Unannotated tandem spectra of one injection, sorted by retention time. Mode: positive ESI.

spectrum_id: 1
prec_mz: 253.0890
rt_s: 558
59.0632 Th, 487
88.9376 Th, 38
114.9522 Th, 28
116.9687 Th, 800
134.9779 Th, 83
152.9893 Th, 32
195.0364 Th, 999
253.0903 Th, 110

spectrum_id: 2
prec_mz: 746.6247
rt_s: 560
88.0770 Th, 260
89.0785 Th, 47
161.1342 Th, 76
184.0729 Th, 44
439.3720 Th, 31
473.3279 Th, 34
473.3633 Th, 314
501.3878 Th, 129
501.4102 Th, 107
523.4732 Th, 893
552.6154 Th, 18
640.6239 Th, 60
640.6428 Th, 20
680.6142 Th, 100
680.6429 Th, 69
686.6168 Th, 43
686.6599 Th, 25
746.6210 Th, 999

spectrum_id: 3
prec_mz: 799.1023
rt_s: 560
217.0174 Th, 518
393.0330 Th, 36
411.0457 Th, 999
575.4987 Th, 19
587.0612 Th, 49
605.0701 Th, 341
780.7092 Th, 11
799.1030 Th, 175

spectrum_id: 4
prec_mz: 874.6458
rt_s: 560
195.0371 Th, 19
217.0173 Th, 493
575.4674 Th, 30
577.4864 Th, 24
601.5186 Th, 31
680.6190 Th, 999
857.7277 Th, 13
874.6448 Th, 755

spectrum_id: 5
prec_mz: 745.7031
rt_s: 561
88.0770 Th, 289
184.0712 Th, 16
195.0364 Th, 6
551.3936 Th, 15
676.6119 Th, 22
680.6144 Th, 40
685.4697 Th, 22
685.6219 Th, 11
685.6562 Th, 11
687.5478 Th, 8
745.7050 Th, 999

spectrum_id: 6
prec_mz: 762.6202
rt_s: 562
184.0733 Th, 46
263.2362 Th, 34
463.3755 Th, 402
465.3933 Th, 930
467.4115 Th, 103
489.3934 Th, 155
491.4063 Th, 499
493.4216 Th, 49
517.4228 Th, 191
519.4425 Th, 278
545.4551 Th, 411
547.4717 Th, 223
573.4844 Th, 364
575.5035 Th, 181
601.5157 Th, 355
680.6196 Th, 999
702.5974 Th, 57
745.6299 Th, 160

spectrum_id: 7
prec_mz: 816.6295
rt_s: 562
184.0740 Th, 162
185.0752 Th, 23
337.2385 Th, 92
355.2575 Th, 16
397.3019 Th, 16
416.3009 Th, 12
696.5839 Th, 283
714.5844 Th, 11
714.6264 Th, 11
754.5368 Th, 37
756.6016 Th, 999
757.5959 Th, 37
758.5656 Th, 67
778.5733 Th, 26

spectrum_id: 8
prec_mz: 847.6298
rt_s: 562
59.0645 Th, 73
116.9699 Th, 49
184.0714 Th, 34
195.0360 Th, 999
662.6102 Th, 63
677.5927 Th, 31
680.5939 Th, 23
680.6263 Th, 107
681.6276 Th, 28
743.4508 Th, 24
751.5358 Th, 27
765.6348 Th, 32
785.5571 Th, 69
787.5465 Th, 33
789.5934 Th, 35
812.7458 Th, 39
845.0143 Th, 43
847.6235 Th, 468

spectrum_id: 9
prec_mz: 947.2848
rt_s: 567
59.0624 Th, 56
100.1148 Th, 33
341.3067 Th, 60
359.3110 Th, 70
360.3149 Th, 71
360.3380 Th, 47
473.2195 Th, 35
474.2060 Th, 27
484.3888 Th, 40
555.2999 Th, 48
570.3436 Th, 60
571.3325 Th, 277
572.3223 Th, 78
572.3470 Th, 90
625.4580 Th, 32
930.6057 Th, 34
930.6619 Th, 56
947.2873 Th, 999

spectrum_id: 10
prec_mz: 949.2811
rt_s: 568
59.0636 Th, 110
755.6050 Th, 82
949.2836 Th, 999

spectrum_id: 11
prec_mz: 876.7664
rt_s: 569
184.0724 Th, 16
195.0397 Th, 24
563.5027 Th, 39
575.4921 Th, 28
576.5042 Th, 22
577.5081 Th, 240
579.4968 Th, 27
579.5237 Th, 20
589.4859 Th, 17
589.5251 Th, 43
591.5055 Th, 42
603.5284 Th, 156
617.5305 Th, 24
794.6323 Th, 34
841.7321 Th, 18
859.7164 Th, 20
859.7517 Th, 36
876.7590 Th, 999

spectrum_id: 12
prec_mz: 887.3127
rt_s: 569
59.0614 Th, 166
195.0363 Th, 109
217.0112 Th, 120
573.4676 Th, 180
575.4975 Th, 395
576.4938 Th, 331
577.4985 Th, 98
578.5209 Th, 226
587.4757 Th, 114
600.5049 Th, 207
601.5100 Th, 161
780.5403 Th, 105
782.7074 Th, 210
782.7512 Th, 237
827.5311 Th, 288
869.7214 Th, 314
870.7258 Th, 643
887.3110 Th, 999

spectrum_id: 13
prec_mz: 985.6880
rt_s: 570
59.0628 Th, 43
88.0800 Th, 6
195.0379 Th, 15
253.0886 Th, 16
319.2151 Th, 6
674.5093 Th, 21
674.5326 Th, 7
791.6023 Th, 23
791.6331 Th, 32
793.6401 Th, 7
881.5976 Th, 10
923.6481 Th, 10
925.4204 Th, 10
925.5395 Th, 23
925.5578 Th, 13
968.7373 Th, 13
982.5002 Th, 19
985.6929 Th, 999

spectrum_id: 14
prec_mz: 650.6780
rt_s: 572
264.2703 Th, 46
268.2999 Th, 47
282.2781 Th, 12
282.3140 Th, 120
296.3252 Th, 18
300.3206 Th, 6
314.3417 Th, 7
354.3765 Th, 6
368.3894 Th, 34
382.4010 Th, 8
382.4160 Th, 8
602.6055 Th, 6
614.6320 Th, 22
632.6642 Th, 302
648.5294 Th, 8
650.6761 Th, 999

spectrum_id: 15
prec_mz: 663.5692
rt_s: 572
135.1151 Th, 34
147.1174 Th, 22
161.1323 Th, 35
175.1495 Th, 23
229.1965 Th, 17
259.2415 Th, 18
277.2144 Th, 114
287.2756 Th, 18
293.2107 Th, 31
294.2183 Th, 20
295.2254 Th, 286
369.3503 Th, 999
439.2110 Th, 22
495.2633 Th, 54
495.2822 Th, 24
551.3278 Th, 58
607.3885 Th, 98
663.5600 Th, 977

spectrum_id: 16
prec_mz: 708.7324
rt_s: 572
59.0642 Th, 800
83.0884 Th, 92
97.1076 Th, 33
111.1162 Th, 71
121.1045 Th, 221
219.2170 Th, 50
367.3359 Th, 963
369.3401 Th, 704
369.3676 Th, 225
370.3535 Th, 999
411.3555 Th, 781
593.5352 Th, 571
593.5576 Th, 245
648.6184 Th, 341
673.5693 Th, 696
691.5931 Th, 88
691.6339 Th, 264

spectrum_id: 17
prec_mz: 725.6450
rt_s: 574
59.0622 Th, 573
59.0700 Th, 174
100.1126 Th, 263
195.0293 Th, 197
326.3129 Th, 153
369.3392 Th, 380
452.3729 Th, 331
523.4698 Th, 194
524.4712 Th, 999
542.4886 Th, 691
565.5129 Th, 202
566.5344 Th, 269
665.3306 Th, 146
666.5123 Th, 219
707.5864 Th, 301
707.7009 Th, 865
708.5178 Th, 564
708.5892 Th, 151

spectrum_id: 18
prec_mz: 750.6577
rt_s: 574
451.3736 Th, 39
465.3950 Th, 23
477.3909 Th, 171
479.4051 Th, 71
479.4212 Th, 36
491.4063 Th, 46
493.4257 Th, 44
505.4125 Th, 38
505.4357 Th, 30
507.4429 Th, 33
521.4465 Th, 47
535.4691 Th, 24
549.4805 Th, 468
551.5181 Th, 22
563.5056 Th, 56
591.5266 Th, 40
733.5686 Th, 30
750.6536 Th, 999

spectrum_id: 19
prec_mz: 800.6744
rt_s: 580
161.1323 Th, 59
501.3918 Th, 258
527.4083 Th, 363
577.5172 Th, 999
800.6721 Th, 925

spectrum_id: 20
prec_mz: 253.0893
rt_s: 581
59.0631 Th, 423
88.9369 Th, 35
114.9525 Th, 25
116.9682 Th, 757
134.9791 Th, 62
152.9886 Th, 29
193.0047 Th, 13
195.0365 Th, 999
253.0889 Th, 123

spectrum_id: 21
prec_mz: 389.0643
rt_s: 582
116.9685 Th, 300
134.9779 Th, 50
152.9895 Th, 20
195.0362 Th, 999
311.0007 Th, 10
329.0089 Th, 19
371.0552 Th, 224
389.0660 Th, 66

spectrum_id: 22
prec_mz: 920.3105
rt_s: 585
221.0854 Th, 127
281.0506 Th, 71
295.1050 Th, 122
339.2787 Th, 37
369.1228 Th, 137
467.3707 Th, 60
501.3969 Th, 34
575.4962 Th, 115
601.5270 Th, 44
603.5186 Th, 42
603.5392 Th, 73
620.5339 Th, 65
623.5017 Th, 69
735.6367 Th, 35
775.6558 Th, 62
860.6021 Th, 61
903.2826 Th, 39
920.3133 Th, 999

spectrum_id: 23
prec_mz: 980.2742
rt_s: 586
221.0849 Th, 35
281.0499 Th, 83
341.0109 Th, 22
355.0694 Th, 62
415.0449 Th, 48
429.0833 Th, 98
429.1060 Th, 56
503.1092 Th, 87
785.5893 Th, 33
786.5778 Th, 47
786.6243 Th, 28
822.6661 Th, 45
877.5878 Th, 23
897.6566 Th, 71
897.7062 Th, 112
898.6652 Th, 80
898.7335 Th, 77
980.2770 Th, 999

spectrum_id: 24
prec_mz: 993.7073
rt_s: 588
116.9685 Th, 50
195.0363 Th, 959
387.2838 Th, 23
647.5054 Th, 15
648.4940 Th, 16
648.5163 Th, 10
672.4877 Th, 15
672.5009 Th, 26
672.5375 Th, 33
673.5399 Th, 15
674.4932 Th, 10
674.5211 Th, 42
847.6625 Th, 22
848.6602 Th, 14
850.7995 Th, 11
933.6265 Th, 28
976.7465 Th, 43
993.7131 Th, 999

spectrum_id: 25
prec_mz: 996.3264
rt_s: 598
116.9687 Th, 59
195.0358 Th, 999
196.0393 Th, 81
207.0330 Th, 15
221.0848 Th, 56
223.0831 Th, 14
281.0519 Th, 19
295.1053 Th, 48
296.1027 Th, 13
297.0946 Th, 15
369.1180 Th, 45
370.1317 Th, 11
371.1161 Th, 23
674.5075 Th, 23
823.6746 Th, 16
979.2910 Th, 21
979.3198 Th, 12
996.3271 Th, 662

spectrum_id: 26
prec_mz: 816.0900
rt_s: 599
184.0738 Th, 999
250.2494 Th, 73
427.0218 Th, 62
516.4976 Th, 103
516.5115 Th, 173
518.5287 Th, 108
543.4518 Th, 113
551.4967 Th, 57
577.5052 Th, 324
577.5447 Th, 111
599.5067 Th, 73
604.0292 Th, 153
621.0355 Th, 115
622.0436 Th, 95
758.5491 Th, 133
798.0499 Th, 91
798.7463 Th, 114
798.7751 Th, 62

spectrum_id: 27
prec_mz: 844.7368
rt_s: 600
245.2264 Th, 46
261.2213 Th, 78
263.2370 Th, 122
285.2422 Th, 54
337.2736 Th, 56
545.4524 Th, 469
547.4667 Th, 999
549.0020 Th, 57
549.4853 Th, 390
571.4689 Th, 278
573.4821 Th, 719
575.4990 Th, 116
599.4974 Th, 825
601.5131 Th, 331
809.6968 Th, 155
827.7047 Th, 707
842.0314 Th, 73
844.7296 Th, 601

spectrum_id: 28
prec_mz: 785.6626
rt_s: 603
184.0721 Th, 142
185.0763 Th, 15
503.3958 Th, 7
507.4426 Th, 8
726.5171 Th, 5
785.6568 Th, 999

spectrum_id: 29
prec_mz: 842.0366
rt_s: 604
533.4584 Th, 446
535.4417 Th, 171
535.4693 Th, 921
537.4662 Th, 176
544.5553 Th, 332
547.4711 Th, 563
552.5111 Th, 167
553.4861 Th, 179
554.5057 Th, 223
559.4883 Th, 314
561.4826 Th, 999
573.4852 Th, 935
575.5075 Th, 382
587.4999 Th, 380
601.5129 Th, 356
742.9926 Th, 272
743.0435 Th, 284
783.5646 Th, 213

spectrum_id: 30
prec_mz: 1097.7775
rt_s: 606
116.9685 Th, 46
134.9806 Th, 11
184.0748 Th, 15
195.0357 Th, 939
875.7004 Th, 15
901.7055 Th, 11
902.7235 Th, 127
903.7266 Th, 517
1019.6148 Th, 10
1097.7664 Th, 999

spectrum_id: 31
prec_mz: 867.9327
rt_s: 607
88.0781 Th, 144
551.4784 Th, 162
551.5049 Th, 232
552.4933 Th, 195
563.7874 Th, 393
564.7952 Th, 507
578.5223 Th, 550
579.5275 Th, 999
580.5314 Th, 893
594.5227 Th, 236
595.4674 Th, 177
597.4954 Th, 135
611.8613 Th, 207
611.8776 Th, 134
850.6899 Th, 483
850.7281 Th, 206
850.7568 Th, 161
851.6948 Th, 121

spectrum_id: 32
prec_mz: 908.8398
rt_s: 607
325.2749 Th, 70
337.2745 Th, 82
561.4854 Th, 292
575.5031 Th, 117
587.5014 Th, 999
589.5155 Th, 409
599.5001 Th, 119
609.4871 Th, 104
611.5002 Th, 580
613.5175 Th, 84
621.4821 Th, 90
623.5013 Th, 343
635.5002 Th, 76
649.5138 Th, 246
826.6908 Th, 115
890.8244 Th, 311
891.7425 Th, 595
901.7100 Th, 78

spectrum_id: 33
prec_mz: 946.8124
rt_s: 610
203.1795 Th, 56
269.2265 Th, 59
287.2370 Th, 67
311.2370 Th, 49
313.2649 Th, 61
337.2728 Th, 59
339.2893 Th, 128
599.5023 Th, 295
601.5178 Th, 844
623.5038 Th, 163
625.5181 Th, 999
627.5327 Th, 96
647.5030 Th, 327
649.5170 Th, 283
651.5330 Th, 41
673.5163 Th, 136
929.7581 Th, 465
943.7510 Th, 54

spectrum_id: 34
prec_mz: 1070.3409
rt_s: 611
195.0352 Th, 25
207.0364 Th, 51
221.0855 Th, 122
222.0839 Th, 46
295.1065 Th, 167
296.1017 Th, 68
369.1139 Th, 25
369.1272 Th, 84
370.1247 Th, 70
851.7026 Th, 71
875.7015 Th, 294
875.7416 Th, 52
876.7137 Th, 999
876.7769 Th, 64
927.6990 Th, 54
1025.6997 Th, 57
1026.6626 Th, 85
1026.7214 Th, 57

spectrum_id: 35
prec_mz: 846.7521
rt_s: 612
237.2221 Th, 50
245.2273 Th, 42
263.2375 Th, 136
265.2534 Th, 47
313.2738 Th, 44
339.2896 Th, 36
547.4671 Th, 759
549.4828 Th, 999
551.0212 Th, 53
573.4825 Th, 853
575.4976 Th, 794
577.5125 Th, 43
601.5132 Th, 785
603.5287 Th, 155
811.7145 Th, 97
829.7228 Th, 448
844.0389 Th, 76
846.7461 Th, 478

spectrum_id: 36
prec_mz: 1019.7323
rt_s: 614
217.0147 Th, 43
626.5281 Th, 10
647.5060 Th, 13
825.6909 Th, 999
846.7648 Th, 33
847.7754 Th, 19
851.7101 Th, 12
852.7058 Th, 22
861.7482 Th, 11
877.7132 Th, 48
877.7507 Th, 29
901.6895 Th, 12
959.6935 Th, 19
1002.6591 Th, 11
1002.6911 Th, 21
1019.7202 Th, 409

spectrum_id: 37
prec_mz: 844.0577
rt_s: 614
211.2079 Th, 96
233.1920 Th, 321
250.2530 Th, 261
366.3717 Th, 95
509.4928 Th, 298
537.4708 Th, 115
544.5427 Th, 193
544.5747 Th, 193
545.4630 Th, 231
546.4697 Th, 154
546.5505 Th, 174
547.4699 Th, 999
548.4734 Th, 116
549.4854 Th, 581
571.4619 Th, 158
599.4957 Th, 546
599.5166 Th, 202
631.9932 Th, 124

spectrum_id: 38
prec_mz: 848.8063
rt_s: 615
547.4694 Th, 208
548.4734 Th, 572
549.4794 Th, 837
550.4880 Th, 971
551.4911 Th, 994
552.5035 Th, 93
553.5071 Th, 103
573.4858 Th, 262
574.4888 Th, 812
575.4925 Th, 999
576.5035 Th, 688
577.5065 Th, 765
601.5176 Th, 132
602.5203 Th, 504
603.5242 Th, 666
813.7168 Th, 97
831.7305 Th, 389
846.0343 Th, 77

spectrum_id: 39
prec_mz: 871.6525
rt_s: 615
523.4709 Th, 228
524.4716 Th, 320
549.4849 Th, 463
550.4860 Th, 738
551.4987 Th, 634
552.5043 Th, 999
572.4693 Th, 196
573.4854 Th, 259
574.4887 Th, 314
575.5029 Th, 339
576.5005 Th, 279
597.4843 Th, 398
598.4858 Th, 953
599.4999 Th, 239
600.5029 Th, 283
604.5338 Th, 338
851.7031 Th, 201
854.7217 Th, 910

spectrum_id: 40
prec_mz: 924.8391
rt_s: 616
339.2872 Th, 119
575.4987 Th, 92
576.5042 Th, 258
577.5071 Th, 239
601.5143 Th, 359
602.5195 Th, 930
603.5240 Th, 999
604.5363 Th, 228
605.5383 Th, 249
623.5004 Th, 129
624.5044 Th, 361
625.5090 Th, 518
626.5193 Th, 419
627.5225 Th, 475
650.5215 Th, 194
651.5206 Th, 281
907.7601 Th, 939
921.8222 Th, 91

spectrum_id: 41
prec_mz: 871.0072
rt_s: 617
233.1892 Th, 170
261.2206 Th, 69
285.2309 Th, 51
313.2724 Th, 157
523.4661 Th, 345
549.4855 Th, 503
551.4976 Th, 802
571.4711 Th, 282
573.4866 Th, 887
575.5021 Th, 768
577.5173 Th, 129
597.4807 Th, 999
599.5041 Th, 511
601.5181 Th, 110
603.5294 Th, 395
625.5182 Th, 104
835.7172 Th, 71
853.7195 Th, 740

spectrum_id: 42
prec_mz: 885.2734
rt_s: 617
563.4966 Th, 999
564.4993 Th, 464
575.4960 Th, 199
580.8206 Th, 251
581.8269 Th, 132
585.4787 Th, 124
586.5906 Th, 135
597.4869 Th, 199
599.4968 Th, 153
612.8865 Th, 139
625.5145 Th, 153
866.8156 Th, 241
866.8455 Th, 341
867.7322 Th, 125
867.8304 Th, 215
868.7416 Th, 136
877.7218 Th, 443
885.2850 Th, 515

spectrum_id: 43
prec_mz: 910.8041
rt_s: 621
287.2363 Th, 81
327.2889 Th, 52
339.2877 Th, 50
563.4996 Th, 170
589.5167 Th, 999
591.5325 Th, 198
601.5153 Th, 58
611.5007 Th, 230
612.6053 Th, 68
613.5142 Th, 204
623.4984 Th, 245
625.5136 Th, 182
630.6161 Th, 52
637.5166 Th, 75
651.5356 Th, 66
828.7089 Th, 88
892.8381 Th, 406
893.7554 Th, 407

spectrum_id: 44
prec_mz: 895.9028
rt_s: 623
88.0768 Th, 200
550.4791 Th, 211
574.4799 Th, 161
577.5143 Th, 374
578.5234 Th, 999
579.5062 Th, 135
580.5225 Th, 223
597.4881 Th, 165
598.4835 Th, 185
598.6144 Th, 124
600.5067 Th, 165
607.5532 Th, 111
624.4971 Th, 124
827.7261 Th, 145
829.7202 Th, 210
865.7143 Th, 239
865.7411 Th, 319
878.7944 Th, 133

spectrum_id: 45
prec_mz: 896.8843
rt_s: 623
269.2271 Th, 59
287.2318 Th, 90
311.2333 Th, 77
313.2674 Th, 86
337.2725 Th, 75
339.2928 Th, 59
549.4890 Th, 107
551.4998 Th, 864
575.4971 Th, 999
577.5176 Th, 259
597.4841 Th, 442
599.5014 Th, 746
601.5133 Th, 330
601.5436 Th, 72
623.5002 Th, 709
625.5104 Th, 105
878.8099 Th, 59
879.7351 Th, 790

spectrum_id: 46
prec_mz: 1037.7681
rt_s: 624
116.9677 Th, 72
195.0365 Th, 999
549.4958 Th, 35
577.5378 Th, 24
623.4874 Th, 33
801.7318 Th, 42
849.7780 Th, 87
849.8089 Th, 29
853.7762 Th, 63
854.7529 Th, 29
855.7069 Th, 49
855.7457 Th, 19
858.7684 Th, 29
879.7424 Th, 689
903.7253 Th, 30
930.8047 Th, 56
955.7566 Th, 81
980.7676 Th, 31

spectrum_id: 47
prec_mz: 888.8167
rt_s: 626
565.5172 Th, 90
576.4988 Th, 83
577.5330 Th, 76
587.5051 Th, 198
588.5046 Th, 487
589.5103 Th, 698
590.5208 Th, 635
591.5247 Th, 999
592.5302 Th, 281
593.5392 Th, 261
599.5053 Th, 209
600.5017 Th, 507
601.5073 Th, 696
602.5180 Th, 335
603.5221 Th, 354
615.5249 Th, 163
870.8564 Th, 498
871.7642 Th, 802

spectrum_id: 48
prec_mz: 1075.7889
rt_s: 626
116.9682 Th, 16
195.0359 Th, 425
217.0172 Th, 24
625.4955 Th, 11
874.7831 Th, 15
879.7300 Th, 24
880.7358 Th, 196
881.7358 Th, 999

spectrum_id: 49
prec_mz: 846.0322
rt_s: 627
546.5533 Th, 772
546.5825 Th, 232
547.4600 Th, 618
548.4500 Th, 413
548.5151 Th, 206
549.4702 Th, 999
549.4957 Th, 568
550.4895 Th, 413
572.4865 Th, 474
573.4811 Th, 712
574.4865 Th, 581
574.5791 Th, 422
575.4974 Th, 185
575.5204 Th, 264
600.4928 Th, 324
600.5535 Th, 270
601.5278 Th, 324
829.7372 Th, 381

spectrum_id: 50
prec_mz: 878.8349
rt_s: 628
263.2364 Th, 31
265.2500 Th, 41
575.4946 Th, 125
576.5032 Th, 249
577.5083 Th, 709
578.5124 Th, 999
579.5191 Th, 954
580.5268 Th, 728
581.5295 Th, 442
601.5094 Th, 112
602.5195 Th, 228
603.5231 Th, 654
604.5267 Th, 856
605.5303 Th, 629
606.5458 Th, 67
607.5434 Th, 41
861.7667 Th, 272
874.7781 Th, 39

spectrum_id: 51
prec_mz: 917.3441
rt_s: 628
610.9089 Th, 29
611.8766 Th, 194
612.8810 Th, 999
613.8878 Th, 769
614.8936 Th, 119
914.3979 Th, 29
917.3373 Th, 786

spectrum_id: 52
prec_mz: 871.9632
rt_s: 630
252.2713 Th, 123
572.4800 Th, 222
572.5735 Th, 999
573.4777 Th, 426
574.4901 Th, 563
574.5895 Th, 409
574.6137 Th, 250
575.5031 Th, 492
576.5030 Th, 402
577.4927 Th, 130
577.5334 Th, 149
598.4780 Th, 211
599.5047 Th, 122
600.5105 Th, 364
600.5999 Th, 114
602.5138 Th, 114
854.7387 Th, 297
854.8160 Th, 543

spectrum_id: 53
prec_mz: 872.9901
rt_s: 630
261.2203 Th, 20
263.2357 Th, 31
313.2747 Th, 17
339.2908 Th, 14
549.4880 Th, 13
551.5007 Th, 52
572.5800 Th, 14
573.4833 Th, 370
573.5851 Th, 15
575.5015 Th, 999
577.5153 Th, 230
599.5010 Th, 734
601.5121 Th, 221
603.5339 Th, 19
837.7192 Th, 28
855.7396 Th, 352

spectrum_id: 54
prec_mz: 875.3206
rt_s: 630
239.2368 Th, 25
263.2370 Th, 63
265.2528 Th, 40
313.2733 Th, 39
339.2887 Th, 34
573.4847 Th, 33
575.4977 Th, 901
576.5024 Th, 484
577.5128 Th, 836
578.5169 Th, 472
601.5134 Th, 999
602.5178 Th, 527
603.5308 Th, 117
604.5336 Th, 81
840.7439 Th, 31
857.7552 Th, 111
858.7574 Th, 162
872.9742 Th, 27

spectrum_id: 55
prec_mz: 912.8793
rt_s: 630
264.2672 Th, 126
577.5154 Th, 54
589.5142 Th, 132
591.5316 Th, 617
601.5143 Th, 56
603.5314 Th, 84
608.8563 Th, 295
609.8645 Th, 327
610.8688 Th, 260
611.8745 Th, 192
612.8826 Th, 108
613.5149 Th, 246
614.6180 Th, 166
615.5329 Th, 63
625.5132 Th, 253
639.5317 Th, 91
894.8589 Th, 999
895.7720 Th, 249

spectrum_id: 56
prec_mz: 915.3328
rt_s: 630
59.0623 Th, 22
608.8990 Th, 10
609.8618 Th, 79
610.8696 Th, 663
611.8759 Th, 710
612.8810 Th, 452
613.8885 Th, 184
614.8942 Th, 30
896.8646 Th, 9
912.3831 Th, 13
915.3253 Th, 999

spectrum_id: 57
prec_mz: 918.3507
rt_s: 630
611.8990 Th, 49
612.8825 Th, 281
613.8871 Th, 999
614.8956 Th, 283
615.5124 Th, 11
615.8918 Th, 25
915.3993 Th, 33
918.3438 Th, 694

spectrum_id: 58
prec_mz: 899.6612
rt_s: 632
551.5013 Th, 180
552.5158 Th, 188
563.4980 Th, 164
575.5046 Th, 106
576.5063 Th, 134
577.5199 Th, 398
578.5236 Th, 554
599.4993 Th, 482
600.5020 Th, 999
601.5146 Th, 577
602.5200 Th, 994
603.5354 Th, 177
604.5342 Th, 257
625.5129 Th, 148
626.5244 Th, 402
628.5360 Th, 89
864.7536 Th, 109
882.7645 Th, 764

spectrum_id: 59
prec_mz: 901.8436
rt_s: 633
339.2900 Th, 86
575.5006 Th, 78
576.5062 Th, 132
577.5178 Th, 331
578.5204 Th, 478
599.5016 Th, 323
600.5050 Th, 515
601.5156 Th, 763
602.5183 Th, 999
603.5323 Th, 654
604.5342 Th, 861
605.5500 Th, 129
606.5513 Th, 230
627.5328 Th, 306
628.5359 Th, 545
866.7651 Th, 180
884.7732 Th, 778
898.9094 Th, 87

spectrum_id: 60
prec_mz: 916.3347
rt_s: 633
59.0634 Th, 15
601.5037 Th, 6
602.5206 Th, 10
603.5266 Th, 8
609.9402 Th, 7
610.8724 Th, 51
611.8778 Th, 531
612.8839 Th, 479
613.8913 Th, 179
614.8890 Th, 20
615.5254 Th, 6
616.5350 Th, 14
617.5366 Th, 10
618.5472 Th, 15
628.5312 Th, 8
905.7456 Th, 24
913.3974 Th, 6
916.3376 Th, 999

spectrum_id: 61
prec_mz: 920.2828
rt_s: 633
577.5236 Th, 31
611.8688 Th, 23
612.8871 Th, 61
612.9347 Th, 19
613.8893 Th, 370
614.8898 Th, 946
615.8940 Th, 999
616.8937 Th, 53
901.8537 Th, 18
902.8538 Th, 19
903.3531 Th, 29
903.7953 Th, 25

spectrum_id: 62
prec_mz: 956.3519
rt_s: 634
59.0623 Th, 116
100.1135 Th, 334
579.5266 Th, 65
605.5450 Th, 83
627.5302 Th, 85
629.5305 Th, 204
634.6778 Th, 68
672.5339 Th, 70
673.5188 Th, 88
762.5833 Th, 150
920.8871 Th, 62
939.8516 Th, 104
953.6769 Th, 157
953.7585 Th, 230
956.3620 Th, 999

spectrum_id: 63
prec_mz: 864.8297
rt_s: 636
549.4905 Th, 118
563.5013 Th, 292
564.5000 Th, 828
565.5106 Th, 999
566.5207 Th, 319
567.5242 Th, 259
575.4996 Th, 104
576.5007 Th, 197
577.5125 Th, 510
578.5188 Th, 417
579.5251 Th, 416
589.5182 Th, 217
590.5206 Th, 679
591.5241 Th, 827
593.5481 Th, 166
604.5338 Th, 189
605.5366 Th, 243
847.7725 Th, 97

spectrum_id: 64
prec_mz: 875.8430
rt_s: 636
263.2364 Th, 30
313.2738 Th, 38
551.5036 Th, 71
552.5039 Th, 150
574.4894 Th, 41
575.5009 Th, 471
576.5050 Th, 877
577.5162 Th, 639
578.5208 Th, 816
579.5312 Th, 27
580.5366 Th, 60
601.5158 Th, 453
602.5215 Th, 999
603.5313 Th, 217
604.5342 Th, 136
840.7480 Th, 36
858.7542 Th, 233
872.9808 Th, 30

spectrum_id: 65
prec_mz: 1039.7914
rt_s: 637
181.1445 Th, 19
195.0382 Th, 114
577.4891 Th, 23
578.5177 Th, 78
599.5008 Th, 18
604.5356 Th, 18
675.5521 Th, 43
851.7903 Th, 28
877.7875 Th, 142
877.8185 Th, 77
881.7518 Th, 999
882.7689 Th, 21
957.7471 Th, 15
957.8105 Th, 44
986.7174 Th, 60
986.7398 Th, 75
1004.7648 Th, 15
1004.7850 Th, 23

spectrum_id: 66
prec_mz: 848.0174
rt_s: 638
547.4715 Th, 323
548.4728 Th, 634
548.5911 Th, 143
549.4864 Th, 788
550.4933 Th, 999
551.5178 Th, 133
573.4894 Th, 355
574.4965 Th, 428
575.4963 Th, 951
576.4940 Th, 357
576.5157 Th, 283
577.5169 Th, 350
601.5126 Th, 374
602.5234 Th, 413
603.5494 Th, 203
830.7294 Th, 126
830.8019 Th, 242
830.8250 Th, 176

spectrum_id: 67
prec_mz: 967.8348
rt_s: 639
59.0631 Th, 53
603.5339 Th, 9
605.5482 Th, 7
626.5191 Th, 6
651.5266 Th, 6
653.5500 Th, 8
882.7599 Th, 213
885.7941 Th, 7
907.7557 Th, 10
923.7437 Th, 7
950.8047 Th, 8
967.8363 Th, 999

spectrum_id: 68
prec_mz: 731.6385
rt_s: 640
59.0637 Th, 352
133.0824 Th, 10
133.0937 Th, 10
177.1141 Th, 15
184.0751 Th, 80
195.0360 Th, 8
410.3812 Th, 29
580.5460 Th, 28
722.9382 Th, 16
731.6480 Th, 999

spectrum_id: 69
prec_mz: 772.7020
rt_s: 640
83.0851 Th, 16
83.0943 Th, 7
100.1137 Th, 362
125.1436 Th, 8
147.1175 Th, 6
184.0732 Th, 57
343.1935 Th, 146
344.1896 Th, 69
344.2020 Th, 68
369.3523 Th, 50
370.3542 Th, 73
403.2138 Th, 24
453.3646 Th, 20
772.6938 Th, 999

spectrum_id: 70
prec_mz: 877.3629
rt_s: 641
239.2376 Th, 23
247.2426 Th, 16
265.2533 Th, 55
313.2749 Th, 20
339.2900 Th, 24
575.5021 Th, 157
576.5057 Th, 107
577.5148 Th, 999
578.5190 Th, 582
579.5306 Th, 141
580.5356 Th, 91
603.5312 Th, 861
604.5355 Th, 495
605.5494 Th, 32
606.5500 Th, 23
859.7717 Th, 39
860.7761 Th, 60
874.9794 Th, 23

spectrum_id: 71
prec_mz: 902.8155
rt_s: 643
263.2381 Th, 43
265.2534 Th, 49
339.2897 Th, 48
341.3051 Th, 26
575.5023 Th, 94
577.5173 Th, 177
579.5300 Th, 27
601.5155 Th, 681
603.5299 Th, 999
604.5662 Th, 15
605.1425 Th, 27
605.5453 Th, 627
629.5482 Th, 257
631.5614 Th, 19
867.7758 Th, 46
885.7874 Th, 255
899.9170 Th, 53
902.8088 Th, 799

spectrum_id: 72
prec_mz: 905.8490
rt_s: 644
575.5024 Th, 67
576.5049 Th, 129
577.5147 Th, 36
578.5174 Th, 44
579.5237 Th, 51
580.5292 Th, 39
601.5186 Th, 60
602.5220 Th, 192
603.5262 Th, 514
604.5329 Th, 781
605.5400 Th, 999
606.5450 Th, 906
607.5578 Th, 377
608.5587 Th, 360
630.5550 Th, 30
631.5563 Th, 107
632.5628 Th, 140
888.7999 Th, 171

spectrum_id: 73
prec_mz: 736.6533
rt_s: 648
70.0654 Th, 8
88.0773 Th, 313
135.1145 Th, 8
195.0406 Th, 13
247.2357 Th, 15
369.3511 Th, 145
370.3819 Th, 11
431.2885 Th, 50
449.2969 Th, 7
676.4511 Th, 12
676.5594 Th, 9
701.5669 Th, 38
701.6080 Th, 24
719.5695 Th, 35
719.6057 Th, 11
719.6854 Th, 12
734.2784 Th, 12
736.6564 Th, 999

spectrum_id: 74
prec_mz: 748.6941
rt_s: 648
55.0574 Th, 7
83.0870 Th, 21
100.1126 Th, 340
147.1223 Th, 6
162.1384 Th, 8
184.0737 Th, 8
215.1812 Th, 6
244.2126 Th, 7
319.1960 Th, 46
320.1924 Th, 35
337.2064 Th, 9
338.2019 Th, 8
369.3546 Th, 45
370.3556 Th, 53
379.2148 Th, 28
380.2144 Th, 13
746.2740 Th, 8
748.6907 Th, 999

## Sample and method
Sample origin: Homo sapiens
Clinical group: bipolar disorder (type I)
Method: positive mode QTOF
Material: fasted plasma
Title: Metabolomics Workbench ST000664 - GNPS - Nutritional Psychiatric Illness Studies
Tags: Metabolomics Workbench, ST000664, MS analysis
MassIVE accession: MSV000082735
